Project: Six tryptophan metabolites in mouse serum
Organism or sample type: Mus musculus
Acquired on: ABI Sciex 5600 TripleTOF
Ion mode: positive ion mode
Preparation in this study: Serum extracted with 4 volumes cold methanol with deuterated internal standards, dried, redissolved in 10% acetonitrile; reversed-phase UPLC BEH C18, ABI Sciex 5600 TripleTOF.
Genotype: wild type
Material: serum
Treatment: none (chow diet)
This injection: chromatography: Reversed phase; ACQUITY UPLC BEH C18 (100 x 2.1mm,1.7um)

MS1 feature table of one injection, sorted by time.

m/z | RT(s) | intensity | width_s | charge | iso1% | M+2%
336.1283 | 399 | 7.0e1 | 26 | - | - | -
929.5446 | 402 | 5.4e2 | 18 | - | - | -
627.3302 | 402 | 2.4e2 | 10 | 2 | 85 | -
221.0797 | 402 | 2.2e2 | 16 | - | - | -
532.3010 | 402 | 2.0e2 | 23 | - | - | -
372.2591 | 402 | 1.9e2 | 10 | - | - | -
161.0951 | 402 | 1.8e2 | 21 | - | - | -
942.5578 | 402 | 1.6e2 | 18 | - | - | -
203.0525 | 402 | 1.5e2 | 41 | - | - | -
516.3199 | 402 | 1.5e2 | 13 | - | - | -
171.1000 | 402 | 9.4e1 | 65 | - | - | -
143.9578 | 402 | 8.7e1 | 41 | - | - | -
158.0946 | 402 | 7.1e1 | 36 | - | - | -
303.1774 | 404 | 9.4e2 | 16 | - | - | -
391.1936 | 404 | 3.6e2 | 18 | - | - | -
169.0859 | 404 | 2.9e2 | 18 | - | - | -
476.2638 | 404 | 2.6e2 | 16 | - | - | -
594.3549 | 404 | 2.4e2 | 13 | 2 | 106 | -
460.2851 | 404 | 1.8e2 | 13 | - | - | -
617.3411 | 404 | 1.7e2 | 13 | - | - | -
392.2887 | 404 | 1.6e2 | 18 | - | - | -
608.8431 | 404 | 1.4e2 | 13 | 2 | 112 | -
553.3119 | 404 | 9.4e1 | 13 | - | - | -
721.4226 | 407 | 8.5e2 | 21 | 1 | 43 | -
207.1014 | 407 | 3.1e2 | 8 | - | - | -
664.3828 | 407 | 2.7e2 | 10 | - | - | -
265.1024 | 407 | 2.4e2 | 16 | - | - | -
650.8681 | 407 | 2.1e2 | 31 | - | - | -
677.3998 | 407 | 1.9e2 | 16 | - | - | -
193.0831 | 407 | 1.5e2 | 39 | - | - | -
131.9291 | 407 | 1.4e2 | 23 | - | - | -
350.2214 | 407 | 1.2e2 | 10 | - | - | -
586.3588 | 407 | 1.1e2 | 16 | - | - | -
236.1680 | 407 | 1.0e2 | 54 | - | - | -
781.9133 | 407 | 6.7e1 | 16 | - | - | -
81.9370 | 407 | 6.5e1 | 34 | - | - | -
241.1429 | 409 | 4.0e2 | 34 | - | - | -
531.8043 | 409 | 2.8e2 | 18 | - | - | -
727.4053 | 415 | 1.8e2 | 28 | - | - | -
55.0117 | 415 | 1.0e2 | 36 | - | - | -
832.4924 | 417 | 8.6e2 | 13 | 1 | 69 | -
587.3311 | 417 | 5.2e2 | 21 | 2 | 68 | -
153.0898 | 417 | 5.1e2 | 13 | - | - | -
285.1303 | 417 | 4.6e2 | 10 | - | - | -
783.4411 | 417 | 2.8e2 | 13 | 2 | 95 | -
944.5627 | 417 | 2.1e2 | 26 | - | - | -
728.4202 | 417 | 2.1e2 | 26 | - | - | -
602.8445 | 417 | 1.7e2 | 16 | - | - | -
159.9622 | 417 | 1.5e2 | 18 | - | - | -
98.9605 | 417 | 7.6e1 | 31 | - | - | -
991.6178 | 420 | 8.6e2 | 10 | - | - | -
991.7397 | 420 | 8.2e2 | 8 | - | - | -
933.5184 | 420 | 4.6e2 | 16 | - | - | -
565.3532 | 420 | 2.2e2 | 16 | 2 | 51 | -
299.1461 | 422 | 1.2e3 | 16 | - | - | -
183.1007 | 422 | 1.1e3 | 8 | - | - | -
137.0954 | 422 | 4.8e2 | 13 | - | - | -
259.1534 | 422 | 4.5e2 | 16 | - | - | -
719.4085 | 422 | 3.9e2 | 13 | 2 | 84 | -
587.3377 | 422 | 3.8e2 | 18 | 2 | 93 | -
416.2840 | 422 | 3.7e2 | 10 | - | - | -
245.0778 | 422 | 2.4e2 | 28 | - | - | -
119.0850 | 422 | 2.2e2 | 28 | - | - | -
165.0898 | 422 | 2.0e2 | 13 | - | - | -
761.4576 | 422 | 2.0e2 | 13 | - | - | -
817.9716 | 422 | 1.8e2 | 18 | - | - | -
55.0076 | 422 | 1.7e2 | 21 | - | - | -
507.6441 | 422 | 1.6e2 | 13 | 3 | 59 | -
279.1200 | 422 | 1.5e2 | 54 | - | - | -
237.1110 | 422 | 1.5e2 | 31 | - | - | -
949.5411 | 422 | 1.4e2 | 16 | - | - | -
173.0789 | 422 | 1.4e2 | 39 | - | - | -
311.1459 | 422 | 1.2e2 | 21 | - | - | -
835.1484 | 422 | 1.0e2 | 10 | - | - | -
734.4095 | 422 | 9.9e1 | 13 | - | - | -
115.9635 | 422 | 9.8e1 | 13 | - | - | -
209.0784 | 425 | 7.4e2 | 13 | - | - | -
151.0752 | 425 | 5.2e2 | 16 | - | - | -
123.0799 | 425 | 2.7e2 | 18 | - | - | -
227.1265 | 425 | 2.2e2 | 21 | - | - | -
544.9971 | 425 | 1.4e2 | 16 | - | - | -
255.1199 | 425 | 1.2e2 | 21 | - | - | -
141.0907 | 425 | 9.3e1 | 16 | - | - | -
347.2042 | 427 | 1.1e3 | 18 | 1 | 23 | -
642.8715 | 427 | 4.6e2 | 21 | 2 | 83 | -
775.4427 | 427 | 3.0e2 | 16 | 2 | 61 | -
620.8890 | 427 | 2.3e2 | 21 | - | - | -
435.2194 | 427 | 2.2e2 | 10 | - | - | -
236.9396 | 427 | 1.3e2 | 54 | - | - | -
627.3877 | 427 | 6.4e1 | 16 | - | - | -
698.4050 | 430 | 5.7e2 | 21 | 2 | 85 | -
713.4106 | 430 | 2.6e2 | 26 | 2 | 61 | -
483.2761 | 430 | 1.9e2 | 18 | - | - | -
676.4198 | 430 | 1.7e2 | 16 | - | - | -
576.6924 | 430 | 1.5e2 | 16 | - | - | -
186.9558 | 430 | 1.5e2 | 39 | - | - | -
657.8772 | 430 | 1.5e2 | 49 | - | - | -
755.3837 | 430 | 1.1e2 | 21 | - | - | -
267.1200 | 433 | 7.8e2 | 10 | - | - | -
538.8109 | 433 | 3.2e2 | 23 | - | - | -
830.4760 | 433 | 3.0e2 | 36 | 2 | 120 | -
839.4806 | 433 | 1.9e2 | 31 | - | - | -
213.1116 | 433 | 1.9e2 | 18 | - | - | -
895.5372 | 433 | 8.6e1 | 16 | - | - | -
131.9288 | 433 | 7.5e1 | 18 | - | - | -
539.3074 | 435 | 6.2e2 | 13 | - | - | -
753.9387 | 435 | 5.2e2 | 21 | 2 | 90 | -
243.1020 | 435 | 4.4e2 | 10 | - | - | -
886.0133 | 435 | 3.5e2 | 18 | 2 | 114 | -
155.1058 | 435 | 2.8e2 | 16 | - | - | -
488.3056 | 435 | 1.0e2 | 16 | - | - | -
199.1302 | 438 | 9.3e2 | 8 | - | - | -
618.7134 | 438 | 2.5e2 | 10 | - | - | -
941.5452 | 438 | 2.3e2 | 31 | 2 | 157 | -
873.0044 | 438 | 2.1e2 | 8 | - | - | -
581.6895 | 438 | 1.9e2 | 16 | - | - | -
124.9644 | 438 | 1.8e2 | 122 | - | - | -
810.9763 | 438 | 1.8e2 | 21 | - | - | -
516.8266 | 438 | 1.7e2 | 23 | 2 | 86 | -
881.0163 | 438 | 1.4e2 | 13 | - | - | -
143.9575 | 438 | 1.3e2 | 16 | - | - | -
628.8983 | 438 | 8.3e1 | 16 | - | - | -
235.0943 | 440 | 7.4e2 | 8 | - | - | -
177.0899 | 440 | 4.1e2 | 13 | - | - | -
297.1305 | 440 | 2.5e2 | 23 | - | - | -
613.7133 | 440 | 2.2e2 | 18 | - | - | -
619.0443 | 440 | 1.2e2 | 18 | - | - | -
999.0851 | 440 | 1.2e2 | 13 | - | - | -
392.2884 | 440 | 1.0e2 | 13 | - | - | -
273.1675 | 443 | 1.0e3 | 13 | - | - | -
809.4734 | 443 | 5.6e2 | 18 | 2 | 102 | -
649.8791 | 443 | 4.9e2 | 26 | 2 | 95 | -
239.0892 | 443 | 3.2e2 | 13 | - | - | -
627.8947 | 443 | 2.0e2 | 26 | 2 | 100 | -
788.4672 | 443 | 1.5e2 | 31 | - | - | -
124.0864 | 443 | 1.4e2 | 83 | - | - | -
249.1102 | 443 | 1.4e2 | 31 | - | - | -
711.4079 | 443 | 1.4e2 | 18 | - | - | -
126.9623 | 443 | 1.2e2 | 49 | - | - | -
594.3446 | 446 | 5.0e2 | 23 | 2 | 49 | -
810.4751 | 446 | 4.0e2 | 16 | - | - | -
997.0806 | 446 | 3.1e2 | 16 | 2 | 104 | -
655.7326 | 446 | 2.8e2 | 18 | 3 | 108 | -
692.7528 | 446 | 2.1e2 | 16 | - | - | -
163.0767 | 446 | 2.1e2 | 13 | - | - | -
658.3734 | 446 | 1.9e2 | 28 | - | - | -
929.0499 | 446 | 1.6e2 | 13 | - | - | -
60.0440 | 446 | 1.3e2 | 91 | - | - | -
705.4178 | 448 | 4.1e2 | 31 | - | - | -
824.9809 | 448 | 2.5e2 | 26 | - | - | -
866.5138 | 448 | 2.0e2 | 10 | - | - | -
984.0689 | 448 | 1.4e2 | 16 | - | - | -
865.0027 | 451 | 4.8e2 | 28 | 1 | 82 | -
391.2309 | 453 | 1.2e3 | 18 | - | - | -
921.5338 | 453 | 8.7e2 | 18 | - | - | -
760.9470 | 453 | 8.1e2 | 16 | 2 | 84 | -
540.1616 | 453 | 6.9e2 | 13 | - | - | -
255.0585 | 453 | 6.5e2 | 13 | - | - | -
140.0677 | 453 | 6.2e2 | 18 | - | - | -
943.5591 | 453 | 6.1e2 | 31 | - | - | -
767.1383 | 453 | 6.1e2 | 13 | - | - | -
936.0491 | 453 | 4.7e2 | 18 | - | - | -
768.9473 | 453 | 4.0e2 | 31 | - | - | -
53.0130 | 453 | 3.5e2 | 18 | - | - | -
636.3951 | 453 | 2.9e2 | 18 | - | - | -
281.1365 | 453 | 2.2e2 | 60 | - | - | -
413.2631 | 453 | 2.1e2 | 21 | - | - | -
705.9170 | 456 | 1.1e3 | 16 | - | - | -
976.0752 | 456 | 8.0e2 | 16 | 2 | 140 | -
705.4123 | 456 | 7.5e2 | 28 | - | - | -
816.4824 | 456 | 7.1e2 | 23 | - | - | -
920.5445 | 456 | 7.0e2 | 18 | 2 | 178 | -
899.5325 | 456 | 6.1e2 | 13 | - | - | -
335.1253 | 456 | 6.1e2 | 39 | - | - | -
307.0828 | 456 | 4.5e2 | 23 | - | - | -
637.0707 | 456 | 3.9e2 | 10 | - | - | -
992.0781 | 456 | 3.2e2 | 16 | - | - | -
531.2151 | 459 | 1.0e3 | 18 | - | - | -
509.2912 | 459 | 9.4e2 | 10 | - | - | -
872.0146 | 459 | 5.0e2 | 26 | - | - | -
816.9741 | 459 | 4.8e2 | 13 | - | - | -
838.4774 | 459 | 1.7e2 | 44 | - | - | -
155.1057 | 461 | 9.3e2 | 23 | - | - | -
109.1008 | 461 | 7.6e2 | 8 | - | - | -
928.0503 | 461 | 6.2e2 | 23 | 2 | 60 | -
189.0893 | 461 | 5.1e2 | 16 | - | - | -
880.0119 | 461 | 3.6e2 | 23 | - | - | -
167.1064 | 461 | 2.5e2 | 21 | - | - | -
287.0592 | 464 | 5.6e2 | 18 | - | - | -
983.0841 | 466 | 6.9e2 | 26 | - | - | -
974.5721 | 466 | 6.5e2 | 16 | - | - | -
299.1464 | 466 | 6.2e2 | 13 | - | - | -
413.2707 | 466 | 5.4e2 | 16 | - | - | -
817.4832 | 466 | 3.9e2 | 13 | - | - | -
997.5832 | 466 | 3.5e2 | 10 | - | - | -
969.5695 | 466 | 2.8e2 | 16 | - | - | -
824.4802 | 466 | 2.3e2 | 54 | - | - | -
755.4670 | 466 | 2.2e2 | 18 | - | - | -
975.2377 | 466 | 1.9e2 | 16 | - | - | -
678.0882 | 466 | 1.7e2 | 21 | - | - | -
